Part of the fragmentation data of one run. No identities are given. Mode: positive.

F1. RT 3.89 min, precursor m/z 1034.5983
337.2506 0.11
338.2546 0.04
462.2659 1.00
463.2691 0.32
464.2677 0.10
480.2763 0.50
481.2799 0.16
482.2778 0.05
498.2867 0.35
499.2906 0.11
500.2869 0.03
516.2971 0.14
517.3010 0.04
1031.5936 0.09
1032.5964 0.06

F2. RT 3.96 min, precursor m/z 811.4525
126.0215 0.07
159.1218 0.03
180.0789 0.04
208.0681 0.05
209.1342 0.03
226.0807 0.63
227.0781 0.08
227.1453 0.06
255.1134 0.02
296.1586 1.00
297.1636 0.20
297.2282 0.02
298.1772 0.05
301.0818 0.02
301.1224 0.05
319.2440 0.07
320.2463 0.02
337.2530 0.24
338.2569 0.06
420.2187 0.02
462.1771 0.05
462.2652 0.72
463.2675 0.22
464.2772 0.06
480.2711 0.09
481.2925 0.03

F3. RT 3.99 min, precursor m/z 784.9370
319.2422 0.03
337.2480 0.19
338.2111 0.03
338.2523 0.04
395.2544 0.05
413.2600 0.06
414.2590 0.03
462.2667 1.00
463.2713 0.32
464.2690 0.10
465.2773 0.03
480.2780 0.41
481.2809 0.10
482.2727 0.05
484.2519 0.05
498.2862 0.24
499.2856 0.07
502.2600 0.10
503.2700 0.03
516.2995 0.09
517.2886 0.03
520.2687 0.21
521.2723 0.05
522.2594 0.02
538.2798 0.84
539.2831 0.29
540.2277 0.03
540.2817 0.12
541.2665 0.02

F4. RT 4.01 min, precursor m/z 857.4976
180.0760 0.02
226.0810 0.03
272.1233 0.26
273.1278 0.04
342.2002 1.00
343.2041 0.17
344.2050 0.03
462.2710 0.02

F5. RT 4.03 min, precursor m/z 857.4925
180.0760 0.03
226.0807 0.03
272.1231 0.27
273.1267 0.03
342.2006 1.00
343.2037 0.17
344.2057 0.02
462.2632 0.03

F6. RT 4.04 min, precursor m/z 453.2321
97.0285 0.03
130.0512 0.04
180.0771 0.81
181.0772 0.07
182.0536 0.02
196.0726 0.02
200.0513 0.03
204.0886 0.02
208.0713 1.00
209.0735 0.08
226.0881 0.02
227.0994 0.02
228.0876 0.23
229.0900 0.03
254.1122 0.30
255.1168 0.07
291.1077 0.03
309.1149 0.22
310.1255 0.06
321.1166 0.02
324.1919 0.05
337.1078 0.04
365.1430 0.08
366.1262 0.02
383.1545 0.27
384.1599 0.06
453.2339 0.10

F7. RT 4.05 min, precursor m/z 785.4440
319.2426 0.02
337.2524 0.16
338.2522 0.05
395.2577 0.06
413.2687 0.07
414.2662 0.03
462.2664 1.00
463.2665 0.26
464.2700 0.10
465.2687 0.03
480.2774 0.33
481.2815 0.14
482.2787 0.05
484.2553 0.06
498.2889 0.19
499.2933 0.06
500.2876 0.02
502.2584 0.14
503.2605 0.03
516.2958 0.07
517.3060 0.02
520.2712 0.21
521.2676 0.05
522.2717 0.03
538.1742 0.05
538.2803 0.82
539.2844 0.26
540.2775 0.07

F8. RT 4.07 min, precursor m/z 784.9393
126.0214 0.03
227.1425 0.02
319.2396 0.04
337.2515 0.17
338.2550 0.05
395.2580 0.03
413.2635 0.10
462.2652 1.00
463.2704 0.29
464.2685 0.09
480.1698 0.02
480.2746 0.38
481.2778 0.14
482.2792 0.03
484.2498 0.03
498.2140 0.03
498.2883 0.20
499.2910 0.08
500.2791 0.03
502.2604 0.10
503.2655 0.02
516.3028 0.08
517.3046 0.03
520.2725 0.21
521.2742 0.06
522.2792 0.02
538.2813 0.99
539.2852 0.21
540.2835 0.12
541.2775 0.03

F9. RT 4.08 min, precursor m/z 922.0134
126.0137 0.01
126.0556 0.01
166.0830 0.01
180.1038 0.02
206.0811 0.01
208.0719 0.01
213.0372 0.01
213.1590 0.01
285.1235 0.01
286.1327 0.01
295.0781 0.01
333.1228 0.01
337.2500 0.03
338.2549 0.03
339.2523 0.01
359.1207 0.02
359.1550 0.01
360.1465 0.01
385.1543 0.01
405.2011 0.01
406.2238 0.01
409.1996 0.01
462.1738 0.02
462.2630 0.16
463.2671 0.05
464.2737 0.02
480.2777 0.05
481.2806 0.03
498.2926 0.03
499.2703 0.01
531.2647 0.01
622.0363 0.01
677.9785 0.02
789.9977 0.03
791.9962 0.01
922.0161 1.00

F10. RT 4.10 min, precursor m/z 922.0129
107.0802 0.01
204.0599 0.01
226.1089 0.01
227.1419 0.01
250.1526 0.01
285.1680 0.01
297.2332 0.01
337.2484 0.02
362.1228 0.01
370.1887 0.01
385.1512 0.02
391.2177 0.01
405.1590 0.01
405.2022 0.01
406.1402 0.01
407.1969 0.01
411.2044 0.01
462.1556 0.01
462.2677 0.11
463.2698 0.03
464.2600 0.02
480.2192 0.01
480.2583 0.02
481.2945 0.01
482.2806 0.01
498.2731 0.02
499.2915 0.02
500.2697 0.01
500.2901 0.01
516.2911 0.01
565.9657 0.01
624.2825 0.01
677.9757 0.01
789.8861 0.01
789.9871 0.02
922.0133 1.00

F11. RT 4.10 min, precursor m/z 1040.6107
337.2534 0.10
448.3021 0.03
462.2662 0.98
463.2714 0.34
464.2663 0.12
465.2783 0.06
480.2769 0.90
481.2787 0.33
482.2827 0.10
483.2765 0.06
498.2878 1.00
499.2921 0.35
500.2931 0.13
501.3002 0.06
502.2717 0.03
516.1735 0.03
516.2977 0.77
517.3027 0.19
518.2949 0.07
519.2994 0.04
520.2700 0.05
521.2680 0.03
533.3274 0.09
534.3283 0.03
538.2807 0.84
539.2851 0.25
540.2833 0.07
1013.5903 0.08
1014.6031 0.04
1031.3633 0.03
1031.5953 0.75
1032.5979 0.42
1033.6025 0.21
1034.5831 0.06
1035.5461 0.03
1036.6011 0.04

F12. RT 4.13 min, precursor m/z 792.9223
126.0211 0.03
208.0647 0.02
227.1450 0.03
243.1626 0.02
319.2408 0.04
329.1475 0.02
337.2474 0.16
338.2523 0.08
403.1918 0.03
462.1364 0.02
462.2661 1.00
463.2681 0.26
464.2700 0.09
465.2639 0.03
480.2745 0.33
481.2775 0.08
482.2865 0.03
498.2871 0.15
499.2946 0.05
500.2203 0.10
501.2212 0.04
516.2589 0.03
516.2972 0.05
518.2240 0.03
520.2659 0.02
538.2802 0.13
539.2879 0.04
554.2438 0.08
555.2419 0.02

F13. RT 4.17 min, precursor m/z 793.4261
126.0199 0.04
159.1169 0.02
208.0639 0.03
319.2387 0.05
320.2530 0.02
337.2520 0.21
338.2536 0.06
339.2603 0.02
342.1929 0.02
403.1876 0.02
462.2667 1.00
463.2681 0.37
464.2661 0.09
480.1989 0.03
480.2758 0.34
481.2851 0.09
482.2744 0.03
498.2914 0.15
499.2752 0.04
500.2139 0.14
502.2629 0.04
516.2819 0.04
517.2972 0.03
518.2278 0.07
520.2718 0.03
538.2770 0.16
539.2506 0.02
539.2883 0.04
554.2492 0.09
555.2584 0.02
560.2452 0.02

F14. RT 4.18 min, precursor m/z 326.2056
97.0301 0.04
153.0753 0.03
182.0905 0.04
193.0968 0.02
210.1233 1.00
211.1248 0.13
227.1212 0.04
233.0352 0.04
251.0500 0.03
255.1133 0.08
256.1249 0.14
257.1264 0.03
326.2065 0.02

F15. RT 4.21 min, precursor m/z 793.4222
126.0234 0.02
208.0683 0.03
275.1017 0.05
319.2406 0.03
337.2476 0.19
338.2534 0.05
385.1486 0.02
413.2699 0.03
462.1562 0.04
462.2665 1.00
463.2690 0.25
464.2068 0.03
464.2681 0.08
465.2745 0.04
480.2772 0.25
481.2830 0.07
482.2750 0.03
498.2907 0.16
499.2879 0.05
500.2130 0.11
501.2180 0.04
502.2184 0.02
516.2961 0.06
517.3073 0.02
518.2229 0.05
519.2349 0.02
538.2767 0.19
539.2839 0.05
554.2429 0.04
555.2537 0.02
560.2648 0.04

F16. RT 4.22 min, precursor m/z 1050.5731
204.0926 0.03
337.2487 0.08
413.2600 0.04
462.1581 0.06
462.2661 0.99
463.2737 0.37
464.2676 0.10
480.2771 0.83
481.2800 0.27
482.2760 0.10
498.1680 0.04
498.2880 0.97
499.2891 0.26
500.2962 0.08
516.2973 0.64
517.2985 0.22
518.3010 0.12
520.2700 0.06
533.3129 0.13
534.2713 0.03
534.3301 0.04
537.2138 0.04
538.2816 1.00
539.2825 0.20
540.2881 0.05
554.2454 0.06
1013.5877 0.04
1015.5283 0.03
1031.3816 0.03
1031.4537 0.03
1031.6002 0.42
1032.4674 0.03
1032.6016 0.24
1033.5784 0.14
1034.5326 0.05
1034.6111 0.05

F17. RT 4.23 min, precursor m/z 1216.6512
337.2518 0.12
338.2502 0.03
462.2656 1.00
463.2695 0.30
464.2675 0.09
480.2760 0.50
481.2801 0.15
482.2763 0.04
498.2874 0.35
499.2909 0.10
500.2855 0.03
516.2969 0.13
517.3025 0.04

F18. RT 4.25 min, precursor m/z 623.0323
125.9908 0.04
245.9351 0.04
269.9372 0.04
287.9485 0.05
289.9409 0.07
290.9249 0.04
291.9383 0.04
329.9586 0.04
331.9528 0.13
333.9511 0.04
351.9576 0.10
352.9427 0.04
353.9584 0.05
373.9636 0.04
393.9715 0.23
395.9637 0.05
413.9769 0.14
415.9721 0.14
416.9660 0.04
455.9867 0.20
457.9811 0.08
475.9923 0.26
477.9878 0.40
478.9885 0.04
540.0056 1.00
541.0088 0.12
558.0165 0.36
559.0162 0.04
623.0317 0.91

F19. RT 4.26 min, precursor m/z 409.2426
97.0252 0.03
138.0533 0.03
152.0419 0.02
156.0642 0.04
180.0758 0.51
181.0806 0.06
184.0958 0.33
185.0993 0.03
208.0706 1.00
209.0754 0.11
247.1187 0.04
254.1129 0.31
255.1136 0.03
265.1276 0.16
266.1306 0.03
293.1262 0.04
321.1532 0.19
324.1919 0.03
339.0766 0.03
339.1661 0.33
340.1596 0.06
409.2368 0.07

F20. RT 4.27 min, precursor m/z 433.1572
97.0274 0.03
130.0497 0.05
166.0615 0.11
179.0662 0.03
180.0771 0.87
181.0836 0.60
182.0905 0.11
208.0236 0.03
208.0702 0.56
209.0730 0.08
212.0490 0.97
213.0728 0.54
214.0738 0.05
240.0423 0.19
251.1626 0.03
260.0503 1.00
261.0524 0.15
262.0504 0.09
278.1467 0.08
288.0471 0.35
289.0531 0.04
290.0446 0.02
310.1145 0.02
315.0738 0.21
316.0745 0.04
330.1302 0.05
358.1216 0.14
359.1276 0.03
363.0738 0.02

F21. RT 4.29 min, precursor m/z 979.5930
319.2386 0.03
335.2367 0.05
337.2506 0.18
338.2535 0.05
353.2469 0.04
410.2673 0.04
428.2769 0.09
429.2832 0.03
446.2895 0.20
447.2949 0.07
462.2656 1.00
463.2678 0.29
464.2956 0.26
465.3033 0.08
480.2769 0.40
481.2792 0.11
482.2765 0.03
498.2861 0.19
499.2921 0.05
516.2977 0.07

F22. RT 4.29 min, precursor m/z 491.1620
97.0279 0.02
166.0622 0.02
179.0690 0.03
180.0764 0.13
181.0831 0.02
189.1666 0.02
208.0709 0.18
209.0753 0.03
212.0490 1.00
213.0484 0.09
213.1639 0.02
214.0471 0.05
240.0439 0.06
282.1266 0.09
315.0736 0.04
318.0565 0.11
319.0589 0.02
337.2532 0.03
346.0511 0.08
416.1342 0.07
462.2662 0.04

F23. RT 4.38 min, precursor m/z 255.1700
97.0271 0.38
98.0338 0.02
107.0505 0.03
107.0868 0.02
114.0540 0.18
121.0985 0.02
129.0622 0.10
132.0625 0.03
155.0495 0.03
157.0609 1.00
158.0621 0.13
180.0699 0.02
185.0913 0.11

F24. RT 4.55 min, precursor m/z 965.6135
319.2400 0.04
337.2506 0.19
338.2537 0.05
412.2823 1.00
413.2863 0.30
414.2882 0.04
430.2928 0.65
431.2971 0.19
432.2988 0.03
448.3031 0.24
449.3066 0.06
464.2813 0.25
465.2836 0.07
466.3140 0.25
467.3154 0.07
482.2923 0.04

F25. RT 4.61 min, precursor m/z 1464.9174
412.2834 0.11
413.2857 0.03
430.2958 0.28
431.2989 0.08
448.2319 0.02
448.3049 0.30
449.3074 0.08
464.2826 0.36
465.1338 0.04
465.2844 0.09
466.3145 1.00
467.3193 0.32
468.3164 0.04
482.2925 0.34
483.2973 0.09
484.2885 0.02
500.3043 0.92
501.3057 0.27
502.3085 0.08
965.6169 0.72
966.4548 0.02
966.6217 0.44
967.6194 0.16
968.6249 0.04
999.6026 0.23
1000.5991 0.12
1001.6021 0.05
1002.6190 0.02

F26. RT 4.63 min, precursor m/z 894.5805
339.2679 0.05
464.2811 1.00
465.2850 0.30
466.2847 0.09
482.2932 0.13
483.2945 0.04
500.3036 0.09
501.3063 0.03

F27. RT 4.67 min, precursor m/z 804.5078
126.0222 0.03
147.1153 0.02
180.0749 0.06
184.0647 0.03
208.0571 0.02
215.1770 0.03
226.1171 0.05
254.1144 0.08
255.0957 0.03
255.1168 0.02
300.1537 0.23
301.1631 0.04
315.0715 0.03
321.2332 0.03
324.1887 0.05
328.1469 0.02
330.1617 0.02
337.2490 0.04
338.2485 0.02
339.2689 0.09
340.2716 0.03
354.1693 0.02
370.2305 0.30
371.2326 0.06
412.2871 0.13
413.2805 0.03
426.2690 0.02
430.2928 0.03
464.2819 1.00
465.2878 0.29
466.2812 0.08
482.2443 0.02
482.2911 0.08
483.2946 0.03
500.3157 0.04

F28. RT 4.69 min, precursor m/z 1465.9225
412.2844 0.09
413.2929 0.03
430.2352 0.03
430.2946 0.24
431.2963 0.07
448.3062 0.27
449.3080 0.07
464.2816 0.30
465.2862 0.11
466.3145 1.00
467.3187 0.28
468.3183 0.06
482.2924 0.28
483.2969 0.09
484.2959 0.03
500.3039 0.86
501.3078 0.26
502.2990 0.08
771.3202 0.04
965.6157 0.82
966.6198 0.48
967.6172 0.19
968.6183 0.06
999.6057 0.22
1000.6085 0.14
1001.6146 0.07
1002.6039 0.03

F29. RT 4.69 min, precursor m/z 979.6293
204.0909 0.07
319.2432 0.09
329.1589 0.05
337.2519 0.44
338.2577 0.10
339.2742 0.07
412.2823 0.68
413.2894 0.15
426.2965 0.55
427.2971 0.18
430.2930 0.47
431.2994 0.16
444.3056 0.36
445.3077 0.15
448.3062 0.21
449.3036 0.07
462.2649 0.31
462.3207 0.24
463.2832 0.06
464.2777 1.00
465.2807 0.30
466.2746 0.13
466.3176 0.15
467.3144 0.07
480.2739 0.12
480.3289 0.14
482.2938 0.22
483.2933 0.05
484.2957 0.05
488.2990 0.12
489.3058 0.04
498.2848 0.07
500.2960 0.10
501.2995 0.04
504.2795 0.04
522.2802 0.07

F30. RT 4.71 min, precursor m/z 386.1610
97.0283 0.03
166.0615 0.04
178.0126 0.02
180.0758 0.23
181.0830 0.17
182.0911 0.11
208.0711 1.00
209.0742 0.11
212.0477 0.21
213.0693 0.11
214.0642 0.04
227.0554 0.09
240.0425 0.20
241.0490 0.08
242.0594 0.07
245.0265 0.04
246.0362 0.13
273.0243 0.06
274.0305 0.31
275.0333 0.04
276.0267 0.03
278.1487 0.03
283.1041 0.03
315.0736 0.27
316.0754 0.04
317.0819 0.03
344.1078 0.08
348.0541 0.03
349.0609 0.06

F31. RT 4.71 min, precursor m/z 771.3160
180.0761 0.19
208.0717 0.98
209.0750 0.12
240.0416 0.10
242.0584 0.11
246.0335 0.11
254.1134 0.14
274.0303 0.48
275.0339 0.05
278.1485 0.50
279.1514 0.08
300.1545 0.37
301.1572 0.06
312.1365 0.24
315.0744 0.46
316.0793 0.06
335.1707 0.06
344.1083 1.00
345.1116 0.18
346.1057 0.11
349.0627 0.11
353.1792 0.09
370.2321 0.57
371.2354 0.18
385.1511 0.52
386.1562 0.12
387.1641 0.15
419.1401 0.42
420.1392 0.09
464.2821 0.07
551.1764 0.08
621.2504 0.39
622.2565 0.13
696.2826 0.31
697.2897 0.10
771.3123 0.19

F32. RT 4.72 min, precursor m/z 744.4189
180.0770 0.15
181.0786 0.03
226.1183 0.09
227.1227 0.02
254.1125 0.22
255.1174 0.05
300.1537 0.70
301.1565 0.23
302.1578 0.05
324.1888 0.02
337.2531 0.02
370.2313 1.00
371.2349 0.45
372.2377 0.14
412.2825 0.07
430.2903 0.02

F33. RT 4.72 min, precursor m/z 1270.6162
385.1532 0.03
387.1671 0.04
419.1389 0.04
621.2562 0.03
696.2852 0.14
697.2888 0.06
771.3163 1.00
772.3184 0.39
773.3175 0.17
774.3185 0.04

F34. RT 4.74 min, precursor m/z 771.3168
180.0773 0.19
208.0718 1.00
209.0746 0.10
226.1212 0.09
240.0433 0.12
242.0573 0.11
246.0359 0.14
254.1137 0.17
274.0313 0.38
275.0305 0.08
278.1488 0.49
279.1497 0.07
300.1529 0.55
301.1593 0.12
312.1336 0.19
315.0745 0.43
344.1087 0.85
345.1119 0.14
346.1028 0.08
349.0613 0.08
370.2314 0.80
371.2366 0.21
385.1517 0.47
386.1548 0.08
387.1656 0.14
419.1397 0.30
420.1438 0.07
464.2830 0.07
488.2976 0.27
489.3006 0.10
551.1772 0.08
621.2493 0.30
622.2506 0.08
696.2837 0.22
697.2841 0.08
771.3184 0.13

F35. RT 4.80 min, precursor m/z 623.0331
204.9763 0.04
269.9382 0.05
287.9465 0.04
289.9430 0.06
290.9295 0.04
291.9364 0.04
311.9490 0.04
329.9562 0.05
331.9529 0.12
351.9619 0.08
353.9536 0.05
373.9662 0.05
393.9698 0.22
395.9602 0.04
413.9782 0.15
415.9689 0.11
455.9885 0.20
457.9837 0.05
475.9951 0.20
477.9903 0.42
478.9865 0.04
540.0062 1.00
541.0081 0.12
558.0176 0.33
559.0154 0.05
623.0320 0.90

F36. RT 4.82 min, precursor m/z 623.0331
125.9916 0.04
204.9729 0.04
269.9379 0.05
287.9495 0.04
289.9430 0.08
290.9261 0.05
291.9377 0.05
292.9259 0.04
311.9493 0.04
329.9577 0.04
331.9520 0.12
333.9467 0.04
351.9577 0.09
352.9473 0.04
353.9534 0.06
373.9621 0.05
393.9698 0.24
395.9660 0.05
413.9767 0.15
415.9724 0.16
416.9635 0.04
455.9892 0.22
457.9768 0.06
475.9951 0.25
477.9156 0.04
477.9906 0.37
478.9816 0.06
494.0046 0.04
540.0078 1.00
541.0062 0.12
558.0186 0.31
559.0224 0.03
623.0311 0.90

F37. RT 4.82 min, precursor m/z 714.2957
182.0898 0.22
184.0692 0.46
191.1777 0.28
203.1790 0.25
208.0748 0.67
209.0809 0.14
226.0818 0.65
233.1530 0.30
242.0560 0.14
246.0320 0.50
255.1137 0.19
258.0534 0.61
260.0717 0.17
274.0296 0.73
278.1530 0.27
292.0422 0.58
296.1601 0.34
300.1601 0.43
309.2558 0.24
312.1329 0.26
315.0833 0.27
328.1266 0.49
329.1325 0.20
344.1093 1.00
345.1191 0.20
362.1183 0.41
363.1095 0.16
370.2272 0.39
371.2313 0.16
385.1511 0.36
419.1390 0.32
439.3542 0.14
448.3094 0.16
470.2734 0.15
538.2474 0.20
639.2771 0.16

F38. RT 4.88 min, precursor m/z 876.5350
180.0664 0.08
184.0722 0.08
208.0734 0.10
211.0452 0.52
212.0495 0.07
253.1931 0.08
255.2124 0.09
323.2560 0.09
337.2192 0.07
337.2496 0.10
340.1809 0.09
349.2845 0.15
351.1433 0.08
351.1669 0.11
367.3023 0.23
368.2952 0.09
370.2267 0.07
385.1434 0.09
385.3089 1.00
386.3142 0.39
387.3065 0.08
397.2082 0.88
398.2161 0.18
403.3162 0.57
404.3199 0.25
412.2896 0.16
418.1364 0.10
439.2360 0.09
462.2574 0.12
464.2835 0.13
504.3097 0.24
506.2873 0.09
596.2921 0.17
597.3000 0.09
803.2679 0.10
874.4549 0.07

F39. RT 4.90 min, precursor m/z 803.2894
180.0789 0.11
182.0931 0.07
184.0681 0.04
208.0717 0.91
209.0741 0.12
240.0478 0.06
250.1564 0.07
272.0193 0.09
274.0324 0.06
278.0084 0.12
278.1503 0.54
279.1541 0.06
306.0027 0.36
307.9991 0.06
315.0754 0.16
342.0939 0.20
343.0948 0.05
344.1067 0.13
353.1834 0.08
376.0813 1.00
377.0851 0.20
378.0785 0.18
381.0332 0.09
385.1539 0.21
419.1389 0.07
451.1098 0.42
452.1158 0.07
453.1089 0.08
504.3123 0.08
583.1484 0.06
653.2246 0.42
654.2236 0.14
655.2266 0.08
728.2578 0.18
729.2679 0.07
803.2934 0.13

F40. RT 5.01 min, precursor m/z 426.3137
97.0269 0.34
116.1061 0.10
156.0787 0.20
180.0768 0.52
201.0585 0.13
208.0701 0.28
208.0987 0.12
221.9970 0.11
222.0341 0.22
226.1116 0.09
232.1017 0.20
240.0930 0.27
250.0728 0.18
250.1676 0.10
264.0802 0.56
265.0833 0.24
266.0589 0.10
266.0935 0.22
282.0926 0.29
286.1421 0.47
292.0768 1.00
292.1313 0.16
293.0714 0.21
294.0706 0.12
294.1284 0.16
310.1534 0.10
334.1625 0.16
334.2347 0.49
335.2375 0.17
338.1142 0.33
338.1663 0.11
339.1167 0.12
340.1292 0.09
355.2637 0.14
356.1230 0.19
356.1867 0.22

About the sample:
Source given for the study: animalia
Instrument: maXis
Preparation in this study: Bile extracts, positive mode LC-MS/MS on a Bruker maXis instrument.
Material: bile
Method: positive mode LC-MS/MS, maXis
Project: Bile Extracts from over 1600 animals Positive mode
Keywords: Bile Acids, Animals, Bile Salts
